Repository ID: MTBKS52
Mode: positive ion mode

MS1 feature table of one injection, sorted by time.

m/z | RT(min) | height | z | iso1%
599.629 | 16.11 | 9.6e0 | - | -
284.914 | 16.12 | 2.4e1 | - | -
487.383 | 16.12 | 1.1e1 | - | -
504.442 | 16.12 | 7.1e0 | - | -
748.733 | 16.12 | 5.7e0 | - | -
540.547 | 16.13 | 3.4e1 | - | -
223.989 | 16.13 | 3.4e1 | - | -
561.511 | 16.13 | 1.8e1 | - | -
600.541 | 16.13 | 1.8e1 | - | -
508.485 | 16.13 | 1.7e1 | - | -
149.929 | 16.13 | 9.1e0 | - | -
639.190 | 16.13 | 6.8e0 | - | -
112.520 | 16.13 | 2.8e1 | - | -
607.602 | 16.13 | 2.2e1 | - | -
591.570 | 16.13 | 2.0e1 | - | -
527.534 | 16.13 | 1.0e1 | - | -
244.898 | 16.13 | 8.1e0 | - | -
535.502 | 16.14 | 1.8e1 | - | -
142.995 | 16.14 | 1.8e1 | - | -
715.213 | 16.14 | 1.7e1 | - | -
601.538 | 16.14 | 1.3e1 | - | -
524.517 | 16.15 | 2.6e1 | - | -
574.542 | 16.15 | 1.8e1 | - | -
482.478 | 16.15 | 1.6e1 | - | -
533.478 | 16.15 | 1.2e1 | - | -
683.636 | 16.15 | 1.0e1 | - | -
707.538 | 16.15 | 9.8e0 | - | -
185.121 | 16.15 | 9.1e0 | - | -
620.618 | 16.16 | 3.7e1 | - | -
662.659 | 16.16 | 2.8e1 | - | -
548.512 | 16.16 | 2.6e1 | - | -
579.566 | 16.16 | 2.5e1 | - | -
633.616 | 16.16 | 2.2e1 | - | -
544.512 | 16.16 | 1.0e1 | - | -
593.587 | 16.17 | 2.8e1 | - | -
676.671 | 16.17 | 2.6e1 | - | -
523.513 | 16.17 | 1.3e1 | - | -
590.579 | 16.18 | 3.6e1 | - | -
610.617 | 16.18 | 3.2e1 | - | -
927.241 | 16.18 | 2.0e1 | - | -
717.704 | 16.18 | 1.1e1 | - | -
690.690 | 16.18 | 2.1e1 | - | -
101.015 | 16.18 | 1.1e1 | - | -
102.095 | 16.18 | 9.0e0 | - | -
728.697 | 16.18 | 6.1e0 | - | -
171.150 | 16.19 | 1.4e1 | - | -
593.574 | 16.20 | 2.6e1 | - | -
522.500 | 16.20 | 2.3e1 | - | -
588.567 | 16.20 | 2.2e1 | - | -
223.986 | 16.20 | 1.9e1 | - | -
591.568 | 16.21 | 2.5e1 | - | -
574.527 | 16.21 | 2.2e1 | - | -
589.546 | 16.21 | 1.9e1 | - | -
565.562 | 16.21 | 1.8e1 | - | -
688.668 | 16.21 | 1.6e1 | - | -
536.522 | 16.22 | 2.8e1 | - | -
496.483 | 16.22 | 2.1e1 | - | -
229.139 | 16.22 | 1.5e1 | - | -
702.679 | 16.22 | 1.4e1 | - | -
693.648 | 16.22 | 1.2e1 | - | -
612.674 | 16.22 | 1.0e1 | - | -
105.955 | 16.22 | 1.0e1 | - | -
140.997 | 16.23 | 3.0e1 | - | -
674.658 | 16.23 | 2.6e1 | - | -
628.581 | 16.23 | 2.3e1 | - | -
597.620 | 16.23 | 1.5e1 | - | -
507.460 | 16.23 | 1.4e1 | - | -
495.824 | 16.23 | 6.3e0 | - | -
538.536 | 16.24 | 3.4e1 | - | -
141.984 | 16.24 | 3.1e1 | - | -
540.551 | 16.24 | 2.7e1 | - | -
579.576 | 16.24 | 2.4e1 | - | -
110.018 | 16.24 | 1.3e1 | - | -
138.974 | 16.24 | 8.1e0 | - | -
618.602 | 16.24 | 3.4e1 | 1 | 62
525.521 | 16.24 | 1.9e1 | - | -
656.601 | 16.24 | 1.4e1 | - | -
700.680 | 16.24 | 1.3e1 | - | -
453.796 | 16.24 | 1.2e1 | - | -
552.549 | 16.25 | 3.0e1 | - | -
443.333 | 16.25 | 1.6e1 | - | -
170.093 | 16.25 | 1.1e1 | - | -
714.656 | 16.25 | 1.1e1 | - | -
301.147 | 16.25 | 9.0e0 | - | -
630.596 | 16.26 | 2.6e1 | - | -
562.522 | 16.26 | 2.3e1 | - | -
567.573 | 16.26 | 2.2e1 | - | -
577.562 | 16.26 | 1.6e1 | - | -
494.483 | 16.26 | 1.1e1 | - | -
149.933 | 16.26 | 9.1e0 | - | -
620.617 | 16.27 | 2.9e1 | - | -
638.652 | 16.27 | 2.6e1 | - | -
508.473 | 16.27 | 1.6e1 | - | -
601.537 | 16.27 | 1.4e1 | - | -
486.509 | 16.27 | 1.1e1 | - | -
173.076 | 16.27 | 8.1e0 | - | -
687.657 | 16.28 | 1.0e1 | - | -
565.554 | 16.29 | 2.5e1 | - | -
644.602 | 16.29 | 2.1e1 | - | -
698.666 | 16.29 | 6.1e0 | - | -
609.607 | 16.30 | 3.0e1 | - | -
548.525 | 16.30 | 2.5e1 | - | -
646.638 | 16.30 | 2.1e1 | - | -
664.677 | 16.30 | 1.9e1 | - | -
217.106 | 16.30 | 1.4e1 | - | -
454.440 | 16.30 | 4.1e0 | - | -
143.959 | 16.30 | 3.6e1 | - | -
632.618 | 16.30 | 3.2e1 | - | -
567.556 | 16.30 | 2.5e1 | - | -
406.341 | 16.30 | 1.9e1 | - | -
570.599 | 16.30 | 1.7e1 | - | -
684.634 | 16.30 | 1.6e1 | - | -
484.490 | 16.30 | 1.5e1 | - | -
487.358 | 16.30 | 1.0e1 | - | -
228.193 | 16.30 | 8.7e0 | - | -
331.217 | 16.30 | 8.1e0 | - | -
550.528 | 16.31 | 3.6e1 | - | -
576.547 | 16.31 | 3.5e1 | - | -
596.623 | 16.31 | 3.1e1 | - | -
536.519 | 16.31 | 2.6e1 | - | -
223.992 | 16.31 | 1.9e1 | - | -
603.567 | 16.31 | 1.7e1 | - | -
669.591 | 16.31 | 7.4e0 | - | -
101.009 | 16.31 | 7.1e0 | - | -
563.525 | 16.32 | 1.8e1 | - | -
549.542 | 16.32 | 1.6e1 | - | -
145.957 | 16.32 | 1.4e1 | - | -
650.659 | 16.33 | 2.4e1 | - | -
611.639 | 16.33 | 1.3e1 | - | -
569.593 | 16.33 | 1.2e1 | - | -
509.477 | 16.33 | 1.1e1 | - | -
466.447 | 16.33 | 8.1e0 | - | -
620.621 | 16.34 | 3.3e1 | - | -
662.643 | 16.34 | 2.5e1 | - | -
510.507 | 16.34 | 2.4e1 | - | -
147.933 | 16.34 | 1.3e1 | - | -
516.455 | 16.34 | 8.1e0 | - | -
606.602 | 16.35 | 3.6e1 | - | -
646.620 | 16.35 | 3.4e1 | - | -
582.594 | 16.35 | 3.0e1 | - | -
452.422 | 16.35 | 8.1e0 | - | -
632.606 | 16.35 | 3.4e1 | - | -
102.128 | 16.35 | 3.0e1 | - | -
591.563 | 16.35 | 2.5e1 | - | -
534.501 | 16.35 | 2.3e1 | - | -
157.089 | 16.35 | 1.3e1 | - | -
579.565 | 16.36 | 2.5e1 | - | -
658.620 | 16.36 | 2.1e1 | - | -
143.963 | 16.37 | 3.6e1 | - | -
622.621 | 16.37 | 3.0e1 | - | -
273.177 | 16.37 | 2.4e1 | - | -
624.215 | 16.37 | 2.1e1 | - | -
595.595 | 16.37 | 2.1e1 | - | -
637.658 | 16.37 | 1.4e1 | - | -
672.665 | 16.37 | 1.1e1 | - | -
724.709 | 16.37 | 7.1e0 | - | -
636.644 | 16.38 | 3.4e1 | - | -
602.555 | 16.38 | 3.1e1 | - | -
624.644 | 16.38 | 2.3e1 | - | -
648.638 | 16.39 | 3.1e1 | - | -
273.169 | 16.39 | 2.8e1 | - | -
549.520 | 16.39 | 1.8e1 | - | -
521.483 | 16.39 | 1.7e1 | - | -
706.722 | 16.39 | 1.1e1 | - | -
606.591 | 16.40 | 3.4e1 | - | -
573.519 | 16.40 | 1.7e1 | - | -
173.086 | 16.40 | 7.5e0 | - | -
486.513 | 16.40 | 6.1e0 | - | -
564.537 | 16.40 | 3.0e1 | - | -
596.603 | 16.40 | 2.8e1 | - | -
536.511 | 16.40 | 2.3e1 | - | -
245.884 | 16.40 | 1.3e1 | - | -
702.673 | 16.40 | 1.1e1 | - | -
659.507 | 16.40 | 7.7e0 | - | -
676.668 | 16.41 | 2.1e1 | - | -
635.635 | 16.41 | 1.7e1 | - | -
714.699 | 16.41 | 8.2e0 | - | -
552.553 | 16.42 | 3.4e1 | - | -
582.582 | 16.42 | 2.8e1 | - | -
102.131 | 16.42 | 2.6e1 | - | -
652.657 | 16.42 | 2.5e1 | - | -
331.213 | 16.42 | 6.1e0 | - | -
114.018 | 16.42 | 6.1e0 | - | -
562.533 | 16.43 | 2.9e1 | - | -
610.635 | 16.43 | 2.4e1 | - | -
581.587 | 16.43 | 2.2e1 | - | -
141.969 | 16.43 | 2.2e1 | - | -
136.021 | 16.43 | 1.4e1 | - | -
102.094 | 16.43 | 1.3e1 | - | -
147.933 | 16.43 | 1.1e1 | - | -
393.303 | 16.43 | 1.0e1 | - | -
575.403 | 16.43 | 8.5e0 | - | -
566.563 | 16.44 | 3.8e1 | - | -
690.676 | 16.44 | 1.9e1 | - | -
136.025 | 16.44 | 1.8e1 | - | -
563.526 | 16.44 | 1.4e1 | - | -
171.153 | 16.44 | 9.1e0 | - | -
365.114 | 16.44 | 7.6e0 | - | -
140.997 | 16.45 | 2.3e1 | - | -
927.234 | 16.45 | 1.5e1 | - | -
